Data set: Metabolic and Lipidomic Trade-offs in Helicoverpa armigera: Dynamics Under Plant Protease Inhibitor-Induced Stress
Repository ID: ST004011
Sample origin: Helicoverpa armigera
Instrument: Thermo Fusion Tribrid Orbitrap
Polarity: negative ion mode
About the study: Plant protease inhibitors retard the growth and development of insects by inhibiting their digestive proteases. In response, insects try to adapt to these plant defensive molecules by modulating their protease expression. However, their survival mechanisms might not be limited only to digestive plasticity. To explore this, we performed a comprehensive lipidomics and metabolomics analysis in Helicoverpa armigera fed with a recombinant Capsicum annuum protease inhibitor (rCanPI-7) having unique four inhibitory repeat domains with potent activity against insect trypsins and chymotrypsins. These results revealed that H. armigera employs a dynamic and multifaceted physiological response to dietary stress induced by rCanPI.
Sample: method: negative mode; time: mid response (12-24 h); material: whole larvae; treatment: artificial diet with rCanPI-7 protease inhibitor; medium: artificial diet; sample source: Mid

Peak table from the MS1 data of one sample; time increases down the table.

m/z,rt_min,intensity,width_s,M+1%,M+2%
206.6436,10.51,6.5e4,9,-,-
738.4424,10.51,1.9e4,12,-,-
759.5191,10.51,1.7e4,18,-,-
856.5729,10.51,1.5e4,19,-,-
597.4772,10.54,2.7e4,16,43,-
800.5045,10.54,2.0e4,30,-,-
790.5176,10.54,1.6e4,30,57,-
555.4927,10.54,1.5e4,9,-,-
559.4746,10.54,1.4e4,46,-,-
207.1401,10.54,1.3e4,19,-,-
206.7675,10.57,5.4e4,12,-,-
711.5004,10.57,3.0e4,20,-,-
206.6456,10.57,1.4e4,12,-,-
940.5390,10.57,9.4e3,25,-,-
760.5619,10.60,4.1e4,16,42,-
833.6477,10.60,1.5e4,11,-,-
826.8100,10.60,1.5e4,19,-,-
834.6787,10.60,1.4e4,7,-,-
767.5204,10.60,1.1e4,9,-,-
1173.7651,10.63,5.0e4,18,85,-
819.5589,10.63,3.2e4,12,-,-
647.5164,10.63,2.1e4,20,44,-
845.5555,10.63,1.4e4,28,-,-
542.4810,10.63,1.0e4,11,-,-
623.4924,10.66,7.4e4,14,39,-
910.5239,10.66,2.9e4,28,-,-
956.5186,10.66,1.8e4,27,55,-
870.5914,10.66,1.0e4,20,-,-
775.5639,10.69,9.8e4,20,49,-
671.4683,10.69,6.3e4,21,41,-
772.5600,10.69,4.2e4,16,49,-
662.4798,10.69,1.4e4,14,-,-
735.5279,10.69,1.2e4,21,46,-
818.5350,10.72,9.9e4,30,-,-
697.4842,10.72,7.1e4,20,40,-
813.5431,10.72,6.8e4,23,49,-
846.5522,10.72,4.1e4,16,58,-
843.5494,10.72,4.0e4,28,47,-
888.5708,10.72,2.0e4,20,-,-
902.5803,10.72,1.8e4,18,36,32
894.4993,10.72,1.5e4,23,-,-
659.5445,10.72,1.5e4,13,62,-
965.5496,10.72,1.4e4,13,-,-
924.5151,10.72,1.3e4,25,-,-
870.5402,10.72,1.2e4,18,-,-
881.5298,10.72,1.0e4,16,-,-
572.4908,10.75,1.3e4,14,-,-
856.5340,10.78,6.7e4,14,43,17
451.3416,10.78,2.7e4,9,-,-
677.5256,10.78,1.9e4,14,42,-
891.5481,10.78,1.5e4,13,-,-
599.5117,10.78,1.4e4,9,-,-
729.5575,10.78,1.3e4,7,-,-
508.4743,10.78,1.2e4,9,-,-
666.5523,10.78,1.2e4,21,-,-
385.3606,10.78,1.2e4,21,-,-
778.5183,10.78,1.2e4,16,-,-
920.5651,10.78,1.1e4,11,-,-
744.5209,10.78,9.8e3,11,-,-
671.5154,10.81,8.5e4,14,41,-
550.4857,10.81,7.1e4,9,41,-
1030.5254,10.81,6.6e4,13,59,20
884.5207,10.81,5.9e4,18,49,36
387.1154,10.81,4.8e4,14,-,-
696.4993,10.81,4.6e4,13,39,-
647.4896,10.81,4.2e4,13,53,19
771.5678,10.81,3.6e4,21,-,-
794.4982,10.81,3.5e4,13,-,-
795.4901,10.81,2.7e4,11,47,-
756.4818,10.81,2.3e4,13,43,-
758.5364,10.81,2.2e4,14,49,-
1098.5131,10.81,2.2e4,11,-,-
623.5278,10.81,2.1e4,18,-,-
942.4732,10.81,2.0e4,9,-,-
616.5173,10.81,2.0e4,9,-,-
664.4787,10.81,2.0e4,9,39,-
952.5093,10.81,1.9e4,14,34,-
341.1096,10.81,1.7e4,14,-,-
997.5279,10.81,1.5e4,14,-,-
377.2738,10.81,1.5e4,14,-,-
668.4589,10.81,1.4e4,9,-,-
447.3855,10.81,1.4e4,16,-,-
645.4738,10.81,1.4e4,21,39,-
593.4918,10.81,1.3e4,7,-,-
861.5033,10.81,1.3e4,14,-,-
640.5172,10.81,1.2e4,11,-,-
632.5049,10.81,9.7e3,5,-,-
929.5400,10.84,9.9e4,16,52,17
689.5263,10.84,6.7e4,14,60,-
872.5679,10.84,6.3e4,16,56,17
765.5795,10.84,5.6e4,11,47,-
882.5508,10.84,4.1e4,14,42,-
571.4705,10.84,3.8e4,9,35,-
849.5520,10.84,3.5e4,9,-,-
762.5757,10.84,3.4e4,9,-,-
752.5246,10.84,3.2e4,16,46,-
790.5005,10.84,3.1e4,12,38,-
735.5692,10.84,2.8e4,16,49,-
815.5108,10.84,2.0e4,14,-,-
563.4695,10.84,1.9e4,21,-,-
